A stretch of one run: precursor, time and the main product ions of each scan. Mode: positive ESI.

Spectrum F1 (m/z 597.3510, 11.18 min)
86.0995 100
117.0929 51
175.0689 38
209.1353 46
228.9049 37
240.1685 42
279.1815 46
313.1405 43
337.1681 65
345.0678 52
345.1710 49
379.3008 40
407.2269 43
471.3739 38
516.9557 55
524.3304 40
555.3499 43
557.2094 63

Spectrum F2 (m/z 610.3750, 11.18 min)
89.0564 56
103.0836 54
172.1060 38
187.1230 100
193.1282 41
257.1120 38
279.1801 66
297.1939 91
313.1403 56
313.1835 49
400.9923 43
407.8196 57
428.2343 38
535.3256 69
537.3338 85
550.3262 60
593.2939 43
610.3726 63

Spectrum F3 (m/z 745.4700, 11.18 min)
133.0848 25
171.0985 22
174.0338 39
195.1391 45
216.1629 41
237.0729 24
254.2164 43
281.2560 24
473.0885 27
618.8246 32
677.4276 35
689.1191 28
705.8308 27
706.2081 36
706.3016 27
711.7651 100
719.3194 29
736.2952 40

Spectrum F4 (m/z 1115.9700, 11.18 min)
431.1901 27
501.6972 32
572.0990 69
689.3073 68
730.3094 27
734.3589 37
753.1335 28
755.7951 100
902.0087 39
931.5502 27
968.1902 29
986.8884 57
990.9034 31
1014.9537 27
1042.2783 28
1057.5129 28
1108.3661 29
1114.2537 32

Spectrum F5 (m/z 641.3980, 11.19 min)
104.1044 33
168.1430 31
196.1287 38
196.1399 32
211.1224 27
214.1483 48
224.1270 36
281.2035 38
313.1526 28
314.2896 29
315.2896 100
337.1121 31
385.1913 35
489.0116 44
528.3286 35
532.8206 33
605.4317 28
627.6790 32

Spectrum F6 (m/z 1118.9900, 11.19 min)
155.0651 27
304.0818 30
539.1925 32
582.9547 36
633.3559 28
682.2796 100
733.2885 28
762.6945 34
819.1075 34
820.3142 45
876.8466 38
900.5568 59
940.8868 30
956.5591 32
974.5283 45
1029.5422 59
1046.4377 31
1078.9847 54

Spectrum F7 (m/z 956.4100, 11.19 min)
291.2049 4
459.2327 3
494.2896 2
573.3765 5
603.9117 2
625.2382 2
633.2723 3
654.2748 2
708.3390 2
716.3653 2
805.4459 2
812.6782 2
827.8564 5
915.6239 2
934.3856 5
939.5346 2
946.7656 2
956.4014 100

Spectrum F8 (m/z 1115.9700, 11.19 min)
155.0738 47
454.1798 47
552.2894 88
556.6960 47
593.8317 45
605.5325 49
605.9843 43
629.0424 47
702.6741 47
777.2733 41
777.3150 51
795.4360 45
945.9588 45
1049.9171 100
1050.0516 47
1081.1525 57
1095.2295 45
1098.8352 45

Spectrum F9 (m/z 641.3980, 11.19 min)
103.0481 38
115.0918 58
144.0761 62
190.0918 34
196.1317 77
214.1409 60
237.0880 34
365.3181 80
384.3349 44
398.2941 38
402.0830 35
468.4321 62
475.7997 100
512.3760 43
528.3298 44
539.4085 58
549.6829 44
601.2227 42

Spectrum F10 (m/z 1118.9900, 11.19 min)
96.0862 68
237.2004 51
255.2188 56
389.1307 40
723.9821 47
733.2717 53
842.9503 54
854.1718 42
903.8521 42
917.2944 56
938.3686 86
984.7534 44
989.9301 56
1027.7480 49
1027.8518 56
1067.9086 68
1076.6946 56
1101.9601 100

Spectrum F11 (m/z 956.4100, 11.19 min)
77.0464 2
214.1445 2
297.1942 3
309.2079 3
367.1455 2
481.2300 4
553.2402 5
598.0792 2
623.2957 2
630.0433 2
741.6819 2
747.7044 2
765.4974 3
857.1371 2
898.5332 2
907.0524 2
939.6382 2
956.3981 100

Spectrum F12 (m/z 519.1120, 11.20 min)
163.0746 11
194.1124 7
195.0788 10
199.0937 7
211.1113 18
225.1203 9
249.1474 11
281.1946 60
282.1973 17
297.0112 15
299.2240 9
311.0288 9
353.0714 9
395.1180 17
396.1303 17
397.1251 42
397.1384 100
501.3732 9

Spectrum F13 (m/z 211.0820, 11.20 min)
91.0571 6
128.0675 8
153.0568 6
153.0654 13
153.0723 14
162.8677 5
165.0715 6
166.0762 10
168.0920 22
169.1010 12
170.0727 6
178.0854 7
181.0657 30
193.1035 25
194.0993 9
196.0869 100
197.0961 26
197.1299 5

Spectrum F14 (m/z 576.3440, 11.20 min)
83.0867 10
100.1155 16
123.0161 8
137.1084 12
144.0780 13
179.1428 9
281.1742 11
319.7177 11
335.1624 16
382.2107 8
395.2917 10
434.8896 14
435.3601 8
478.3474 14
482.3319 8
521.5240 23
559.3633 12
576.3523 100

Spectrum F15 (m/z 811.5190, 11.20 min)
117.0967 13
224.9394 4
279.2045 16
306.2529 6
407.3438 5
418.0837 4
425.1846 7
532.2415 5
534.6281 8
558.6136 5
640.4062 4
644.4450 4
657.7697 6
691.1287 11
753.4154 10
771.9248 8
793.8519 5
811.5192 100

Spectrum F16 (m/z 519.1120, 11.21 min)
211.1093 13
211.1217 14
236.1326 6
281.1819 10
281.1953 38
282.1959 15
284.9951 7
349.3605 9
355.0985 8
367.1004 11
391.2454 6
396.1410 9
397.1357 100
402.0176 7
420.2892 6
467.8181 6
478.3104 21
479.2874 6

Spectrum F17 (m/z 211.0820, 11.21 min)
88.9503 6
119.0555 9
128.0604 16
142.0774 11
152.0552 6
153.0770 16
155.0800 9
155.0863 17
167.0841 31
167.0954 10
168.0954 52
169.0957 18
181.0673 36
182.0951 10
193.0992 9
195.0806 10
196.0889 100
197.0938 10

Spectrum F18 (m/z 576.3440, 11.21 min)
105.0719 85
115.0761 67
125.0996 79
133.0904 65
144.0797 56
155.0009 52
178.0965 54
183.1304 52
245.0817 69
279.2159 56
322.2227 87
427.2870 62
451.2347 54
453.8010 92
459.1057 56
494.1913 58
535.3763 100
558.3372 73

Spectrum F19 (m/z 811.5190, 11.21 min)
205.8530 4
386.2039 7
448.2010 4
469.0915 4
489.1425 5
496.8221 4
542.4482 4
629.4678 7
648.0725 8
694.1416 5
698.9029 7
715.5101 4
729.2572 4
743.2462 4
771.4899 8
793.6481 5
798.6298 6
811.5130 100

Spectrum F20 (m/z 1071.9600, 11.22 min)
631.3763 1
662.9228 1
821.8640 1
881.0234 1
946.7953 1
979.0040 1
1028.4032 1
1030.3281 1
1071.9452 100

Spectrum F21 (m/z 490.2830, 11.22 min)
59.0518 40
90.9870 47
211.1116 96
215.0746 39
271.0839 50
281.1837 100
282.1964 82
282.2056 39
346.6993 45
349.2076 55
359.1819 40
390.2970 39
391.2527 48
407.2892 40
432.2383 39
449.3076 48
449.9923 61
450.3097 73

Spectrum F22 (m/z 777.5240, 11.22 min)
184.0788 3
189.1491 2
265.1792 2
357.1924 2
477.2605 2
481.2683 3
497.0940 2
497.2836 2
563.2466 3
574.2894 6
583.1630 3
598.3575 3
620.7424 3
647.5914 2
692.2014 2
697.3644 3
709.4658 2
777.5291 100

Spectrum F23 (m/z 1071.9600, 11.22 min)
269.2255 1
626.2565 1
640.3051 1
672.8002 1
695.0426 1
711.2734 1
712.3752 1
751.1766 1
828.5688 1
972.7314 1
975.2890 1
976.4045 1
976.9423 1
1016.1758 1
1028.9453 1
1053.9777 1
1056.9600 1
1071.9446 100

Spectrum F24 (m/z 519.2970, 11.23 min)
100.1132 4
127.0034 4
207.0685 5
211.1127 6
211.1539 4
242.1363 12
280.1372 5
281.1899 16
282.1941 3
282.9969 6
283.9964 4
339.2083 3
367.0865 6
397.1352 100
432.3983 5
475.0867 4
479.2291 5
479.2453 5

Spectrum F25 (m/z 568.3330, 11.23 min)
112.0744 22
135.1224 21
207.1178 23
231.1621 30
233.1816 20
256.2631 21
346.6943 20
382.1753 21
410.2250 31
421.2066 22
487.1191 21
491.3055 100
492.8081 25
527.6735 19
529.2390 36
529.2672 57
529.3134 25
552.4128 24

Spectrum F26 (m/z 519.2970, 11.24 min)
211.1163 5
252.1004 9
281.1855 6
282.1920 10
297.0063 5
297.1394 7
325.0422 6
339.7113 6
365.2632 4
367.0941 8
393.3961 5
396.9507 4
397.1351 100
436.4183 5
438.1507 4
438.1671 5
473.3977 4
479.2364 12

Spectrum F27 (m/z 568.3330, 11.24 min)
97.0697 100
153.0480 39
199.1518 40
251.0943 45
283.2076 39
290.9262 40
316.2912 34
330.1401 40
357.0559 34
386.3304 34
443.1476 40
486.9235 34
505.3737 34
528.2615 34
529.2559 35
550.3396 34
551.2426 34
554.3491 55

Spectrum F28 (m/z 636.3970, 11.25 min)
109.0775 9
151.1478 11
196.1289 68
196.1389 80
197.1335 12
210.1495 79
210.1601 20
211.1528 20
297.2015 25
310.1977 13
314.2098 10
355.6825 14
424.3054 13
523.3512 13
582.6301 11
591.2111 10
619.4101 12
636.3890 100

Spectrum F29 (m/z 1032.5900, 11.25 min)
84.0512 2
94.0794 3
155.0661 3
170.0835 2
255.1606 3
309.2226 6
342.1458 3
359.1792 5
517.2356 3
751.3773 3
755.3586 3
781.3156 4
870.1827 3
924.7216 3
983.4180 5
999.2470 7
1027.8748 3
1032.5868 100

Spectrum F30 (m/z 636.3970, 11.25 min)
86.1007 4
122.0963 4
168.1362 6
196.0305 5
196.1346 100
210.1488 44
222.1492 5
281.1888 6
296.1705 5
337.2036 5
387.4720 4
409.1901 4
412.2675 5
509.3182 7
556.0823 4
559.4057 4
606.3874 7
636.4036 18

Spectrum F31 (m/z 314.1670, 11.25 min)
71.0722 4
86.0977 100
121.0601 4
160.0803 5
186.1487 9
186.1568 8
190.1273 6
202.0846 6
211.1053 14
213.1264 11
230.0834 4
231.0408 6
233.1364 6
251.1436 4
256.1266 4
269.0576 4
281.1900 5
297.2170 5

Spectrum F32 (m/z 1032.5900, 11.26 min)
155.0724 6
169.0862 4
271.1726 7
328.1448 4
518.2422 4
587.3877 7
603.2739 9
608.7386 4
654.4448 6
708.8654 5
949.9173 4
968.3165 6
987.8660 4
997.4362 5
998.2495 10
1032.5898 100

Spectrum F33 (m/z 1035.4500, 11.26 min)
131.0756 10
189.1239 17
281.1024 11
423.1821 8
637.7839 13
657.4274 9
679.8854 8
710.0246 9
827.4970 8
836.5273 10
858.2237 11
883.8798 8
907.3806 12
940.8939 12
951.4641 11
1002.7596 13
1018.5041 14
1035.4563 100

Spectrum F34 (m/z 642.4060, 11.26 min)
117.0906 11
157.1024 15
162.1233 11
268.2596 17
281.1931 29
309.1823 13
332.1674 18
357.1624 13
361.1624 15
405.0079 14
418.2590 11
514.2365 13
588.4940 11
592.0266 11
607.3340 11
616.9962 11
624.3055 12
642.4054 100

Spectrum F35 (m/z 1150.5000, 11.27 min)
303.1714 29
517.0573 26
603.2545 29
626.3880 26
763.0339 100
806.0090 32
827.9209 29
969.9536 29
978.8738 29
1032.6014 37
1055.9319 34
1062.1904 29
1069.6304 28
1093.0222 54
1106.0289 28
1114.5170 34
1128.0618 28
1140.1169 37

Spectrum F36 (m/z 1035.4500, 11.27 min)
131.0674 3
147.1031 5
318.0132 3
425.1726 3
471.1939 4
501.2610 3
704.4280 3
725.3021 3
777.2862 4
835.4545 5
841.5078 3
922.3432 3
938.3495 3
957.4103 3
1016.0673 3
1026.8323 5
1026.9773 4
1035.4346 100

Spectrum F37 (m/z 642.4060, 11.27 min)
84.9103 37
123.9386 34
133.0861 100
184.0719 52
187.1151 45
219.1554 42
237.0590 39
299.1600 49
313.1859 36
368.1867 34
395.0778 40
397.2736 67
585.2836 36
591.8644 87
599.3741 69
600.2797 37
601.3482 36
605.4419 37

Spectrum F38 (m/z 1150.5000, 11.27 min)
427.6799 17
675.5938 24
776.1827 34
781.2453 21
797.8149 47
926.3765 33
994.9272 21
998.9160 36
1021.9182 17
1029.8649 37
1122.1011 100
1127.3660 22
1129.3207 31

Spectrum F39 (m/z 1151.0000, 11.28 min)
241.1206 25
576.1147 25
627.2625 31
640.7390 25
651.3524 35
671.6017 36
685.2664 24
797.3157 25
876.6754 26
924.9996 46
1006.7737 24
1077.5588 25
1120.2041 32
1130.6766 44
1143.4620 100

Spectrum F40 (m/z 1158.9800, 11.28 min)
241.1156 54
300.1740 39
311.2898 32
451.9979 34
555.2015 69
831.9254 36
874.4032 85
883.0014 100
1040.8655 32
1045.2830 47
1056.7543 47
1111.0754 41
1113.5778 34
1114.3391 34
1114.6754 34
1127.9003 47
1144.9493 49
1153.6301 37

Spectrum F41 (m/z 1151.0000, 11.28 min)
431.2102 56
957.8819 100
997.6014 43
1013.4371 40
1111.5439 52
1144.8944 61

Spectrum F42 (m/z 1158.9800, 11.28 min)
327.1228 11
347.1752 8
370.2597 8
506.4850 21
532.9695 9
625.5424 20
663.0306 9
807.6774 31
847.7162 17
966.5074 10
982.0270 12
990.8234 15
1045.4226 9
1072.8969 8
1086.2661 8
1137.7067 12
1147.8887 10
1158.9901 100

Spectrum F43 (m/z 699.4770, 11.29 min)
196.1335 34
197.1353 2
210.1491 22
211.1533 2
214.1438 12
228.1586 4
228.1687 2
441.2956 2
527.3336 5
541.3499 7
542.3516 2
626.4386 1
654.4305 100
655.4348 41
656.4409 2

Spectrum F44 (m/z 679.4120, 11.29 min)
678.4199 14
679.4244 100

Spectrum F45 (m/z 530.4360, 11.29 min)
110.0296 53
154.1337 55
193.0719 45
251.1107 55
281.1859 45
287.1509 53
290.0745 81
321.2413 53
365.2397 68
449.1682 49
450.0909 49
486.3550 100
489.3065 60
489.3231 62
497.3225 68
513.2926 49
514.3102 47
520.6526 58

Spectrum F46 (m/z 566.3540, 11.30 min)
85.1064 64
101.0620 57
131.0909 100
131.1059 64
173.1192 68
229.1558 61
242.1622 100
269.1992 61
299.1126 59
306.2393 57
354.2508 61
378.2416 59
407.3160 86
423.2234 70
436.8833 64
481.3322 84
548.5049 57
557.3837 73

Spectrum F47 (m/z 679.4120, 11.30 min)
678.4185 13
678.4529 2
679.4262 100

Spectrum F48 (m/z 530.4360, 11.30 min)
173.1354 58
175.0358 58
220.1688 47
226.8696 100
249.0860 76
262.1969 51
279.1421 62
282.1936 47
313.1572 53
362.1228 67
378.4642 53
385.1725 53
490.2556 84
490.2982 53
491.1903 53
493.3223 51
496.3216 58
514.3781 51

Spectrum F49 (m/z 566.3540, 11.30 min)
115.1099 47
179.1086 75
213.1119 40
281.8450 51
284.1973 84
339.9510 42
354.8773 40
365.2362 69
389.2674 51
396.2090 67
405.3362 38
406.9634 38
423.2417 58
443.7991 71
467.2808 76
493.2327 100
526.3825 64
541.4529 62

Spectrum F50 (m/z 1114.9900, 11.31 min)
155.0702 54
456.2600 51
804.4615 66
811.3416 52
900.1539 100
971.3538 57
976.8824 54
1027.2123 68
1050.5631 97

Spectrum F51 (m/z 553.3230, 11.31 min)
110.0659 71
123.1163 82
165.0638 47
177.1691 47
184.0714 59
196.1093 47
196.1711 49
247.1377 92
320.2108 100
344.1996 51
366.0816 59
412.7368 59
424.1996 71
479.3420 92
481.4119 53
512.2495 84
517.3450 49
530.8233 67

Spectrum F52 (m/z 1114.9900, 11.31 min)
453.1684 59
722.9835 34
765.3974 53
938.6447 89
972.5641 36
987.0864 100
1030.5372 36
1074.9017 36
1102.2032 53

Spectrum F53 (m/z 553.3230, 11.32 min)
71.0902 51
149.0198 51
149.0293 80
205.0957 92
214.1225 69
245.0878 51
273.1416 57
279.1716 51
302.2109 100
314.0647 53
419.3218 57
443.2498 65
449.1454 47
453.2406 61
486.5660 49
496.7584 51
507.3059 59
533.9926 49

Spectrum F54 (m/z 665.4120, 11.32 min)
101.0656 16
113.1395 13
144.0703 8
204.1801 13
211.1121 7
245.1452 7
259.1232 7
293.2043 7
326.1972 9
385.1639 12
396.6537 7
444.2387 11
489.8874 7
502.7007 25
616.4709 12
625.3914 16
652.9257 9
665.4096 100

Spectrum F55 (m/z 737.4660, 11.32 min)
193.1014 5
224.7973 4
378.7595 4
388.2135 7
406.8811 5
527.3147 4
556.3382 4
596.2666 5
608.3250 4
608.3502 5
650.4290 4
658.3904 4
684.9868 4
692.3476 6
692.3674 9
692.3925 13
697.3244 11
737.4766 100

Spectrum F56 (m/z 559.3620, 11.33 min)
87.0466 67
89.0619 91
144.0872 73
152.1537 64
208.1472 94
222.1201 64
234.1279 100
256.2660 85
267.0862 70
290.0999 73
294.1261 67
416.1955 94
433.3304 88
474.1489 100
485.1873 67
519.2813 73
542.4425 91
544.9695 67

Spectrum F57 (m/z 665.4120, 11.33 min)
232.1413 8
256.1798 6
278.2242 6
297.1592 6
355.8947 14
429.7096 20
475.2968 7
489.9622 6
491.0384 9
579.1856 6
607.1357 7
624.3574 10
624.9779 8
629.3294 7
646.4175 19
647.3657 5
652.0819 7
665.4171 100

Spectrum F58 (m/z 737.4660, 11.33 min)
175.0997 18
229.1448 24
292.1318 13
371.1686 39
386.1909 15
422.3869 17
425.2272 15
453.1080 19
469.1980 26
505.8188 14
603.4831 13
604.8362 18
640.3085 14
653.3248 15
654.3306 17
682.2386 14
692.3786 53
737.4608 100

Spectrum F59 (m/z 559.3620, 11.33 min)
85.1026 17
100.0429 18
117.0940 14
237.2010 14
310.1795 12
313.2681 13
470.2573 13
472.9941 14
474.1474 18
496.4204 13
513.1768 13
518.3358 16
519.2599 14
519.3189 22
535.3101 15
537.9862 14
542.3857 38
559.3617 100

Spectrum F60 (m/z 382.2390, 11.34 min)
172.1760 5
186.0932 12
187.0960 6
198.0867 9
226.1251 9
239.1771 12
254.1570 4
268.1687 100
269.1808 17
280.1722 37
282.1801 6
297.2034 4
297.2150 4
308.1979 26
322.2271 4
364.2620 52
365.2350 3
365.2738 8

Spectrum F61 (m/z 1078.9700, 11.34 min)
155.0831 52
621.0821 37
632.2417 37
639.2716 58
658.6019 57
675.7747 43
683.8436 47
693.9088 100
805.7308 43
845.0355 40
866.5888 73
910.7059 43
966.0867 37
980.4476 43
999.1564 62
1041.7703 80
1043.2234 43
1070.8636 43

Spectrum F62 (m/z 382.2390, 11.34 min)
85.0696 4
186.0920 5
186.1021 5
193.0908 5
254.1423 5
254.1536 15
268.1707 100
269.1663 6
269.1796 8
280.1714 46
282.1867 8
282.2021 8
308.1981 25
308.2126 20
309.2048 5
341.0289 7
364.2639 76
365.2661 17

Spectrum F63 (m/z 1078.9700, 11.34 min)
337.2312 17
346.1673 14
652.8340 24
713.2865 19
767.2538 100
802.7706 16
834.6799 14
839.8606 26
889.1714 54
917.3721 16
940.8984 47
962.4288 18
966.7479 14
969.4754 23
994.3286 18
1007.7130 25
1037.4626 19
1071.0406 29

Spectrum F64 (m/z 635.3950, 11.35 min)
119.0818 25
151.0738 27
164.0107 62
224.1574 30
261.2195 26
270.2302 41
337.1772 28
337.1881 34
346.3116 32
353.1538 28
381.2224 29
383.2187 39
495.3349 100
497.1348 26
500.2943 28
534.9231 68

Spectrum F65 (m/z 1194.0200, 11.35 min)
684.2433 67
748.3275 74
795.9559 80
799.1743 69
801.6453 67
898.5190 67
1022.4288 69
1064.9415 74
1128.1721 100

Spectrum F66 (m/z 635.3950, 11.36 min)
89.0578 44
120.9682 65
164.0158 40
175.1317 57
209.0975 37
247.1540 40
337.1913 74
433.2472 96
466.4001 100
468.1154 53
473.3386 53
550.3430 40
577.2760 38
584.4027 56
593.3029 90
599.3397 37
618.4979 57
624.4958 44

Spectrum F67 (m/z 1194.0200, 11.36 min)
829.6730 68
842.5899 84
947.4128 84
1152.9219 100

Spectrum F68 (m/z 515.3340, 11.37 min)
146.1022 45
151.0849 64
208.1373 60
226.9661 51
264.2354 57
281.1987 55
291.2267 45
328.1868 57
334.1427 64
377.2112 53
413.2847 51
415.2799 47
439.3109 100
443.3015 45
472.1627 51
482.3188 57
498.4905 62
503.3158 45

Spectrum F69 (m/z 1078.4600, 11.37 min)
272.1785 7
281.1906 6
531.2498 6
620.2498 5
663.3654 7
765.2292 12
772.4374 7
800.8664 9
859.7040 5
911.0373 6
914.7493 5
975.1546 6
988.9578 6
1018.5333 7
1033.1128 6
1037.8413 7
1059.4061 6
1078.4460 100

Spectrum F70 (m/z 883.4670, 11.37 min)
279.1554 3
363.1528 2
482.3236 2
512.6996 3
563.7824 2
619.1470 3
626.3691 2
653.8509 2
678.6553 6
755.9327 2
784.7346 4
784.9815 2
826.8882 3
853.5100 2
865.4552 2
866.4188 2
869.3761 3
883.4611 100

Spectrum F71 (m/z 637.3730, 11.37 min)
59.0480 31
120.9638 53
141.0770 46
221.1188 27
281.1905 69
335.1669 44
381.1069 40
387.1647 26
459.2541 47
496.3145 29
510.3206 35
535.7637 26
554.9666 39
561.7435 27
580.8817 100
594.3044 59
597.3369 31
626.6284 32

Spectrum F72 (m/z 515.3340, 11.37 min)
82.0802 78
87.0401 58
89.0554 61
140.0717 66
151.1464 54
155.0923 58
211.1101 100
211.1194 100
235.0354 90
309.2207 54
331.2010 78
373.1285 76
373.9355 78
400.3263 71
407.1636 85
455.2645 76
475.2798 68
490.2335 61

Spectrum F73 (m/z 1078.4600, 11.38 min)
189.1178 5
343.2560 6
588.4254 5
632.3282 5
641.4382 5
651.3406 5
681.3132 10
777.5179 5
841.6201 6
936.5638 5
948.2137 6
964.3357 8
993.3762 6
1013.0071 8
1033.6172 5
1042.5626 5
1060.8525 5
1078.4484 100

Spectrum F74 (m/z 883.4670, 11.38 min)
207.1241 2
325.2688 2
359.1446 2
368.9440 2
596.2838 4
631.3314 2
705.2618 2
708.3659 2
728.3941 2
762.0647 2
762.3137 2
762.9963 2
788.3122 2
847.4908 2
847.5421 2
867.5387 2
875.0272 3
883.4724 100

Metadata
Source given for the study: cover crops
Preparation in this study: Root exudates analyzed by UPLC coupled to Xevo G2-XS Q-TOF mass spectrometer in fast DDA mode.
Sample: material: root exudate
Project: CoverCrop RootExudates LCMS/MS DDA
Accession: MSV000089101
